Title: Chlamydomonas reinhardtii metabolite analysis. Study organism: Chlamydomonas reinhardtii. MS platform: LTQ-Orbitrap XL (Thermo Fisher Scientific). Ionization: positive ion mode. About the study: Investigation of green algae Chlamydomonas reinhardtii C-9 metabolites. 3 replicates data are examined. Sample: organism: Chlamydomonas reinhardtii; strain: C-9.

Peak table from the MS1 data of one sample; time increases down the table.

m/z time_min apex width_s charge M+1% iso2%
309.1378 21.43 7.9e4 46 1 19 -
186.0602 21.43 4.9e4 19 - - -
849.3010 21.43 4.0e4 36 - - -
352.2027 21.48 1.7e5 26 2 28 -
180.1362 21.48 1.3e5 36 - - -
843.4541 21.48 5.1e4 144 - - -
684.8345 21.48 4.4e4 26 2 51 -
505.1883 21.48 3.4e4 49 2 44 -
425.1539 21.54 1.4e5 46 - - -
372.4700 21.54 1.2e5 29 3 54 -
810.3735 21.54 3.9e4 19 - - -
501.2721 21.59 4.2e4 26 2 57 -
386.7028 21.59 3.3e4 29 2 61 -
558.2016 21.64 1.8e5 36 2 55 -
204.1536 21.64 7.7e4 23 - - -
225.1322 21.64 7.4e4 32 - - -
672.8201 21.64 6.0e4 29 2 79 -
515.2877 21.70 4.6e4 32 - - -
1067.5696 21.70 4.1e4 26 1 52 -
423.7284 21.75 4.7e4 36 2 43 -
210.0972 21.75 3.9e4 16 - - -
269.1607 21.81 1.8e5 29 1 12 -
1215.2973 21.81 6.9e4 36 - - -
209.9460 21.81 5.3e4 147 - - -
1067.8201 21.81 4.0e4 55 2 71 -
426.0906 21.81 3.5e4 68 - - -
854.4572 21.86 3.5e4 58 - - -
770.9040 21.86 3.3e4 36 2 102 -
265.1393 21.92 7.9e4 23 - - -
235.1748 21.92 6.5e4 32 - - -
322.1872 21.97 1.5e5 26 1 18 -
235.1853 21.97 8.6e4 104 1 17 -
810.3785 21.97 5.4e4 91 2 82 -
664.8276 21.97 4.6e4 29 2 52 -
1068.0708 21.97 4.2e4 62 - - -
376.0482 21.97 3.5e4 127 - - -
609.3013 21.97 3.2e4 104 - - -
183.6104 22.02 8.3e4 26 2 40 -
343.2156 22.02 6.4e4 23 2 39 -
414.1604 22.02 5.9e4 19 - - -
287.1172 22.02 5.2e4 23 - - -
1215.6325 22.02 4.5e4 36 - - -
587.3036 22.02 4.5e4 72 - - -
1214.2941 22.02 4.4e4 36 3 171 -
703.8307 22.08 3.6e4 29 2 81 -
588.8056 22.13 1.5e5 33 2 58 -
296.1785 22.13 1.4e5 29 2 37 -
170.6026 22.13 3.9e4 26 - - -
174.1349 22.18 2.1e5 49 - - -
415.4483 22.18 1.0e5 134 - - -
235.1749 22.18 6.7e4 59 - - -
810.4406 22.18 6.6e4 173 2 87 -
310.1848 22.18 4.0e4 39 - - -
811.3908 22.18 3.4e4 143 - - -
230.6601 22.24 1.7e5 26 2 17 -
452.1873 22.24 1.5e5 19 1 18 -
300.7074 22.24 1.1e5 29 2 30 -
181.1027 22.29 1.3e5 23 2 15 -
504.7714 22.29 1.3e5 30 2 56 -
570.8266 22.29 4.8e4 150 - - -
689.2109 22.35 1.4e5 16 1 28 -
180.1237 22.35 8.1e4 39 - - -
617.8067 22.35 7.4e4 26 2 74 -
684.2557 22.35 5.8e4 16 - - -
672.8503 22.35 4.0e4 26 - - -
361.1981 22.35 3.7e4 26 - - -
414.7215 22.35 3.4e4 23 2 51 -
193.1313 22.40 3.7e4 98 - - -
437.2610 22.51 5.7e4 30 2 43 -
799.4146 22.51 5.5e4 26 2 102 -
252.2168 22.51 4.9e4 267 - - -
424.1925 22.51 4.1e4 20 - - -
151.1153 22.51 4.0e4 20 - - -
1146.7539 22.57 1.1e5 140 1 68 32
333.1920 22.57 5.4e4 23 - - -
558.7645 22.57 4.6e4 29 - - -
395.1660 22.57 4.5e4 20 - - -
167.0997 22.62 2.0e5 26 2 18 -
287.0762 22.62 2.0e5 20 2 17 -
432.0257 22.62 1.5e5 126 2 33 -
573.1453 22.62 1.3e5 20 1 18 -
863.0445 22.62 9.3e4 127 1 30 -
906.9234 22.62 4.6e4 26 2 99 -
381.1502 22.62 4.2e4 20 - - -
166.1206 22.68 7.2e4 56 - - -
730.2375 22.68 4.6e4 20 1 34 -
750.0829 22.68 4.2e4 29 - - -
190.1080 22.68 3.7e4 26 - - -
708.2556 22.73 6.2e4 29 - - -
1429.5332 22.73 5.6e4 29 1 75 -
749.4138 22.73 5.4e4 36 3 83 -
1073.5955 22.73 3.8e4 36 1 56 -
1407.5509 22.79 1.2e5 26 1 69 23
851.2640 22.79 7.5e4 20 1 37 -
177.6104 22.79 5.6e4 23 - - -
255.0466 22.79 5.5e4 16 - - -
829.2819 22.79 4.6e4 13 - - -
1081.5540 22.79 3.8e4 49 - - -
745.3659 22.79 3.3e4 36 - - -
259.6445 22.79 3.3e4 26 - - -
319.1399 22.84 8.1e4 23 - - -
179.1284 22.84 5.6e4 29 - - -
411.4538 22.84 4.9e4 75 - - -
437.7348 22.84 4.2e4 29 - - -
318.0540 22.84 3.7e4 20 - - -
235.1860 22.90 6.2e4 129 - - -
273.0031 22.90 6.1e4 19 - - -
235.1748 22.90 5.7e4 90 - - -
378.0458 22.90 4.1e4 72 - - -
534.9351 22.90 4.0e4 16 - - -
1123.6291 22.90 3.4e4 64 - - -
419.1905 22.90 3.3e4 119 - - -
744.8645 22.95 6.2e4 29 - - -
874.9462 22.95 4.5e4 299 - - -
282.0783 22.95 3.6e4 16 - - -
209.1264 22.95 3.6e4 36 - - -
272.0988 22.95 3.5e4 26 - - -
432.7264 22.95 3.2e4 33 - - -
459.0671 23.00 1.3e5 16 1 12 -
539.2194 23.00 6.1e4 16 - - -
231.0351 23.00 6.0e4 26 - - -
193.1005 23.00 3.9e4 20 - - -
1207.0566 23.06 1.7e5 33 2 137 -
259.0722 23.06 9.4e4 20 - - -
176.1049 23.06 7.1e4 23 - - -
230.5389 23.06 5.7e4 23 - - -
494.2091 23.06 5.1e4 23 - - -
281.0541 23.06 5.0e4 20 - - -
195.1289 23.06 5.0e4 54 - - -
510.1928 23.06 4.0e4 20 - - -
221.0590 23.06 3.5e4 49 - - -
646.3173 23.11 2.0e5 33 2 61 -
903.3123 23.11 9.0e4 16 1 46 -
1082.8876 23.11 4.5e4 35 3 184 -
810.8798 23.11 4.5e4 98 - - -
563.1488 23.11 4.3e4 23 - - -
527.1582 23.11 3.8e4 13 - - -
785.2707 23.11 3.6e4 16 - - -
805.0399 23.11 3.4e4 45 3 158 -
1027.5261 23.11 3.4e4 33 - - -
810.9638 23.11 3.4e4 62 - - -
189.1346 23.17 1.9e5 23 - - -
788.3031 23.17 1.4e5 29 - - -
323.0691 23.17 9.2e4 36 - - -
1247.4776 23.17 5.0e4 20 1 58 -
1083.8905 23.17 4.0e4 48 - - -
176.6026 23.17 3.2e4 29 - - -
244.0749 23.17 3.2e4 23 - - -
654.3568 23.22 1.9e5 29 2 55 -
533.7617 23.22 6.9e4 29 2 50 -
559.2534 23.22 3.9e4 46 - - -
317.2181 23.22 3.2e4 53 - - -
325.1128 23.33 1.7e5 26 - - -
345.1027 23.33 1.4e5 29 2 25 -
1275.5029 23.33 1.2e5 29 1 60 32
705.1849 23.33 1.2e5 29 1 21 -
825.1859 23.33 1.1e5 20 1 29 -
1350.4780 23.33 8.6e4 16 1 57 -
345.2243 23.33 8.6e4 22 - - -
694.1884 23.33 6.6e4 23 2 85 -
505.1762 23.33 6.1e4 29 - - -
199.1133 23.33 4.9e4 23 - - -
893.1736 23.33 4.2e4 29 - - -
767.1541 23.33 4.2e4 29 1 37 -
322.0883 23.33 4.1e4 68 - - -
686.2024 23.33 4.0e4 20 2 54 -
1377.4146 23.33 3.6e4 23 - - -
809.1712 23.33 3.5e4 29 - - -
1016.3391 23.33 3.3e4 26 1 67 -
751.1817 23.33 3.2e4 29 - - -
173.1158 23.38 2.0e5 35 2 13 -
765.2062 23.38 2.0e5 29 1 23 -
159.1128 23.38 1.9e5 45 2 14 -
720.1406 23.38 8.8e4 26 1 38 -
1083.5561 23.38 7.4e4 32 - - -
1154.5171 23.38 5.4e4 32 2 109 -
789.3067 23.38 4.9e4 26 - - -
1104.7057 23.38 4.3e4 437 - - -
181.1259 23.38 4.3e4 28 - - -
200.1506 23.38 3.9e4 19 - - -
360.0799 23.38 3.7e4 26 - - -
747.1697 23.38 3.7e4 29 - - -
195.1230 23.38 3.6e4 65 - - -
463.7129 23.38 3.2e4 16 - - -
186.1237 23.44 5.3e4 22 - - -
380.0416 23.44 4.2e4 69 - - -
423.2579 23.44 4.1e4 22 - - -
270.1924 23.44 3.5e4 22 - - -
242.0304 23.49 1.1e5 16 - - -
262.1396 23.49 6.3e4 19 - - -
241.0360 23.49 6.1e4 16 - - -
494.1978 23.49 5.1e4 19 - - -
204.9668 23.49 3.3e4 124 - - -
284.9949 23.54 2.1e5 16 - - -
291.1298 23.54 1.8e5 19 - - -
263.0130 23.54 1.3e5 16 - - -
306.9768 23.54 6.2e4 16 - - -
375.2349 23.54 5.8e4 24 - - -
168.4921 23.54 4.5e4 16 - - -
930.4268 23.54 4.4e4 13 - - -
837.7794 23.54 3.7e4 38 - - -
394.2245 23.54 3.2e4 22 - - -
469.0494 23.59 1.2e5 18 - - -
185.5405 23.59 9.3e4 26 - - -
224.0374 23.59 8.6e4 18 - - -
170.0924 23.59 6.0e4 18 - - -
370.0736 23.59 3.4e4 18 - - -
478.2513 23.59 3.1e4 15 - - -
1103.7025 23.65 1.4e5 767 - - -
324.0589 23.65 1.3e5 21 - - -
278.1532 23.65 6.2e4 21 - - -
810.4492 23.65 5.1e4 187 1 54 -
404.0949 23.65 4.6e4 12 - - -
638.8303 23.65 4.3e4 23 2 55 -
200.0406 23.70 1.3e5 17 - - -
208.6344 23.70 5.2e4 28 - - -
268.0281 23.70 3.8e4 14 - - -
265.1116 23.74 1.8e5 34 - - -
471.0589 23.74 9.0e4 16 - - -
156.0708 23.74 5.9e4 16 - - -
214.0563 23.74 5.4e4 21 - - -
156.0828 23.74 5.2e4 13 - - -
838.4482 23.74 4.6e4 37 - - -
256.0014 23.74 3.6e4 11 - - -
200.9957 23.74 3.1e4 31 - - -
156.0798 23.79 1.3e5 18 - - -
157.0738 23.79 1.3e5 19 - - -
838.1140 23.79 7.2e4 38 - - -
241.0108 23.79 6.7e4 21 - - -
582.1646 23.79 6.3e4 13 - - -
853.1828 23.79 6.1e4 13 - - -
156.0837 23.79 5.7e4 10 - - -
163.5948 23.79 5.0e4 39 - - -
373.2808 23.79 5.0e4 57 - - -
989.4972 23.79 4.8e4 18 - - -
887.9147 23.79 4.5e4 23 - - -
841.1678 23.79 4.5e4 18 - - -
352.1701 23.79 4.2e4 10 - - -
233.0246 23.79 3.9e4 13 - - -
338.0473 23.79 3.4e4 13 - - -
267.1499 23.79 3.3e4 22 - - -
156.0670 23.79 3.3e4 13 - - -
214.5495 23.83 9.8e4 21 - - -
819.1859 23.83 9.7e4 16 - - -
678.0366 23.83 9.0e4 49 3 97 -
1023.4587 23.83 7.2e4 16 2 118 -
278.5724 23.83 6.5e4 34 - - -
492.2381 23.83 5.9e4 27 2 56 -
635.1411 23.83 5.5e4 37 - - -
175.1101 23.83 5.0e4 18 - - -
157.1081 23.83 4.7e4 13 - - -
623.1889 23.83 4.5e4 18 - - -
1016.5521 23.83 3.8e4 48 1 59 -
572.5648 23.83 3.5e4 18 - - -
749.4029 23.83 3.4e4 13 - - -
308.0810 23.87 2.1e5 31 2 29 -
308.0908 23.87 1.7e5 18 - - -
601.2068 23.87 1.6e5 16 - - -
214.0472 23.87 1.0e5 18 - - -
214.0557 23.87 9.9e4 24 - - -
214.0459 23.87 7.5e4 24 - - -
175.1296 23.87 6.9e4 13 - - -
175.1273 23.87 6.7e4 16 - - -
184.0859 23.87 5.9e4 18 - - -
381.1501 23.87 4.6e4 21 - - -
787.2705 23.87 3.7e4 10 - - -
1393.5347 23.87 3.6e4 36 - - -
609.2614 23.87 3.4e4 24 - - -
890.9388 23.87 3.3e4 303 - - -
371.2124 23.91 1.1e5 18 - - -
191.0484 23.91 6.4e4 18 - - -
1275.8077 23.91 6.3e4 18 1 64 -
1112.1862 23.91 5.5e4 21 - - -
1264.3165 23.91 4.3e4 10 - - -
1276.2685 23.91 4.2e4 26 1 68 -
989.1627 23.91 3.5e4 25 - - -
1229.5270 23.91 3.2e4 11 - - -
175.1245 23.96 1.5e5 13 - - -
217.1046 23.96 1.5e5 807 - - -
175.1116 23.96 1.3e5 18 - - -
164.0917 23.96 1.3e5 21 - - -
175.1131 23.96 1.3e5 13 - - -
1012.3400 23.96 9.5e4 16 - - -
446.0733 23.96 6.4e4 16 - - -
908.4618 23.96 6.2e4 18 2 83 -
158.0923 23.96 5.1e4 21 - - -
664.1606 23.96 5.1e4 19 - - -
1034.3222 23.96 5.0e4 16 - - -
179.0902 23.96 4.9e4 24 - - -
1057.3934 23.96 4.8e4 16 - - -
1621.8267 23.96 4.8e4 32 - - -
638.4074 23.96 4.6e4 21 - - -
1056.3045 23.96 4.3e4 13 - - -
664.0674 23.96 4.2e4 31 - - -
255.1450 23.96 3.7e4 24 - - -
892.1475 23.96 3.6e4 18 - - -
664.1769 23.96 3.6e4 16 - - -
275.0436 23.96 3.5e4 18 - - -
748.9014 23.96 3.3e4 35 - - -
524.0577 24.00 1.2e5 31 - - -
1501.3374 24.00 7.9e4 16 1 55 -
175.1302 24.00 6.2e4 22 - - -
1182.2655 24.00 5.7e4 11 - - -
1023.1318 24.00 5.1e4 26 - - -
970.1924 24.00 4.6e4 21 2 76 -
810.3721 24.00 4.1e4 29 - - -
1017.0532 24.00 3.9e4 30 - - -
912.1725 24.00 3.9e4 36 - - -
202.0644 24.00 3.4e4 16 - - -
175.1325 24.00 3.3e4 21 - - -
675.0991 24.00 3.2e4 24 - - -
718.0357 24.05 1.6e5 34 1 19 -
219.0827 24.05 1.2e5 27 - - -
334.1065 24.05 1.1e5 21 - - -
882.1921 24.05 1.1e5 22 1 34 -
1272.3904 24.05 9.3e4 31 1 70 -
1082.7271 24.05 9.3e4 14 - - -
683.0897 24.05 8.7e4 21 2 51 -
332.5509 24.05 6.8e4 21 - - -
251.1607 24.05 6.7e4 26 - - -
541.1372 24.05 6.5e4 14 - - -
1523.3199 24.05 4.8e4 14 - - -
845.9332 24.05 4.6e4 280 - - -
909.2904 24.05 4.0e4 22 - - -
1545.3008 24.05 3.9e4 16 - - -
344.5411 24.05 3.8e4 31 - - -
1473.5231 24.05 3.7e4 11 1 113 -
1381.1445 24.05 3.5e4 29 - - -
690.5719 24.09 1.1e5 21 - - -
762.0937 24.09 1.1e5 36 1 25 -
332.5535 24.09 9.3e4 31 - - -
776.0678 24.09 8.5e4 16 - - -
1152.9604 24.09 8.1e4 26 2 106 -
1017.6532 24.09 7.2e4 16 2 93 -
595.9877 24.09 7.0e4 26 - - -
763.0335 24.09 6.4e4 18 - - -
829.2818 24.09 6.0e4 16 - - -
174.1181 24.09 5.6e4 29 - - -
983.0194 24.09 4.1e4 21 - - -
1006.6621 24.14 2.0e5 16 2 64 -
382.0201 24.14 1.5e5 24 2 31 -
343.5463 24.14 1.3e5 29 - - -
170.0964 24.14 9.3e4 799 - - -
1371.1897 24.14 8.6e4 21 1 59 -
1022.6303 24.14 7.6e4 16 - - -
851.2638 24.14 6.5e4 13 - - -
460.7169 24.14 6.3e4 16 - - -
156.5869 24.14 5.7e4 24 - - -
784.0760 24.14 5.4e4 18 - - -
1327.7276 24.14 5.2e4 18 - - -
306.0753 24.14 5.0e4 39 - - -
1338.2169 24.14 4.8e4 11 2 80 -
664.0604 24.14 4.4e4 18 - - -
664.1689 24.14 4.2e4 23 - - -
1022.1266 24.14 3.5e4 18 - - -
534.9357 24.14 3.4e4 23 - - -
461.3873 24.14 3.4e4 18 - - -
169.5947 24.18 1.5e5 26 - - -
539.2696 24.18 1.2e5 29 2 41 -
338.1821 24.18 1.2e5 26 - - -
664.1396 24.18 1.2e5 29 - - -
461.0525 24.18 9.1e4 21 - - -
711.7193 24.18 7.0e4 34 3 102 -
332.5729 24.18 7.0e4 18 - - -
358.5237 24.18 3.7e4 36 - - -
1393.1708 24.18 3.6e4 21 - - -
1068.7239 24.22 9.5e4 15 2 98 -
664.1480 24.22 7.0e4 26 - - -
202.1186 24.22 4.5e4 20 - - -
432.0701 24.26 6.5e4 21 2 71 -
1080.2175 24.26 6.2e4 45 - - -
908.2005 24.26 4.6e4 17 - - -
1495.3136 24.26 3.8e4 12 1 49 -
854.1859 24.31 7.8e4 21 - - -
1473.3313 24.31 6.7e4 12 1 59 -
505.0784 24.31 6.6e4 25 - - -
1360.7597 24.31 6.5e4 29 - - -
876.1678 24.31 4.2e4 21 - - -
310.1760 24.35 2.1e5 26 1 16 -
956.3275 24.35 1.4e5 15 1 32 -
206.1518 24.35 1.3e5 33 2 25 -
883.4676 24.35 1.2e5 22 2 84 -
624.4044 24.35 1.2e5 13 2 49 -
1247.8014 24.35 1.1e5 18 1 69 37
883.2747 24.35 6.0e4 15 2 55 -
787.1684 24.35 5.8e4 62 - - -
166.1080 24.35 5.4e4 51 - - -
174.0724 24.35 5.0e4 13 - - -
424.5879 24.35 3.9e4 12 - - -
767.4087 24.35 3.4e4 30 - - -
332.5547 24.35 3.2e4 28 - - -
293.2182 24.39 8.4e4 16 - - -
306.0484 24.39 6.6e4 19 - - -
411.2964 24.39 5.4e4 42 - - -
864.1413 24.39 4.7e4 21 - - -
1215.0229 24.39 3.5e4 17 2 175 -
189.1345 24.43 1.1e5 22 - - -
611.0898 24.43 8.0e4 16 - - -
746.3189 24.43 7.9e4 22 1 31 -
991.3351 24.43 6.8e4 35 1 38 -
